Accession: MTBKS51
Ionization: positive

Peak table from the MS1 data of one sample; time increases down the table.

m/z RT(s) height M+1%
186.957 16 3.8e1 -
145.932 20 3.6e1 -
186.963 22 3.4e1 -
130.009 30 3.2e1 -
158.004 31 5.9e1 -
145.935 32 3.5e1 -
142.962 32 3.1e1 -
143.963 35 4.5e1 -
117.937 38 3.8e1 -
118.945 39 4.4e1 -
186.959 40 4.2e1 -
129.139 40 4.1e1 -
112.114 41 3.6e1 -
146.168 41 1.5e2 -
114.990 43 1.3e2 -
153.952 43 6.9e1 -
105.005 43 5.6e1 -
100.026 43 5.4e1 -
133.001 43 4.1e1 -
152.039 43 3.9e1 -
149.956 43 1.5e2 -
182.965 43 1.5e2 -
125.988 43 1.5e2 -
263.934 43 1.2e2 -
214.918 43 1.0e2 -
224.993 43 8.7e1 -
151.955 43 8.7e1 -
225.989 43 8.2e1 -
267.929 43 7.1e1 -
202.972 43 7.0e1 -
105.965 43 6.1e1 -
238.889 43 5.9e1 -
184.965 43 5.5e1 -
107.962 43 4.5e1 -
239.965 43 3.6e1 -
414.881 43 3.1e1 -
224.905 44 6.5e1 -
123.043 44 6.3e1 -
201.979 44 5.5e1 -
130.021 44 3.4e1 -
240.877 44 3.1e1 -
129.023 44 3.3e1 -
526.751 47 1.4e2 -
1133.421 47 1.2e2 -
274.873 47 6.7e1 -
1049.466 47 1.3e2 -
545.730 47 9.5e1 -
1089.447 47 9.3e1 -
1345.320 47 7.2e1 -
462.762 48 1.4e2 -
798.593 48 1.3e2 -
1432.278 48 6.8e1 -
1387.319 48 5.9e1 -
616.659 48 1.1e2 -
1084.462 48 7.4e1 -
114.896 49 1.4e2 -
215.075 49 8.0e1 -
133.063 50 1.3e2 -
171.020 50 1.0e2 -
349.003 50 8.7e1 -
105.114 50 1.4e2 -
184.075 50 1.2e2 -
313.799 50 9.3e1 -
134.049 50 6.2e1 -
104.358 51 1.2e2 -
714.099 51 3.1e1 -
214.061 52 1.2e2 -
102.055 52 9.5e1 -
149.067 52 4.8e1 -
564.205 53 5.8e1 -
127.039 53 3.6e1 -
405.000 54 3.4e1 -
642.967 54 3.2e1 -
191.105 55 4.9e1 -
246.062 55 3.8e1 -
448.160 56 8.4e1 -
360.151 56 5.0e1 -
133.060 56 4.7e1 -
143.035 56 3.6e1 -
127.041 56 1.3e2 -
300.092 56 1.1e2 -
713.074 56 1.0e2 -
261.036 56 1.0e2 -
145.052 56 9.0e1 -
697.070 56 9.0e1 -
758.102 56 8.2e1 -
279.049 56 7.8e1 -
163.063 56 7.6e1 -
189.042 56 6.9e1 -
777.058 56 5.8e1 -
157.015 56 4.8e1 -
379.056 56 3.4e1 -
741.056 57 1.5e2 -
124.041 57 1.0e2 -
141.020 57 9.1e1 -
820.057 57 8.7e1 -
303.028 57 7.9e1 -
571.084 57 6.5e1 -
115.040 57 5.7e1 -
129.021 57 5.3e1 -
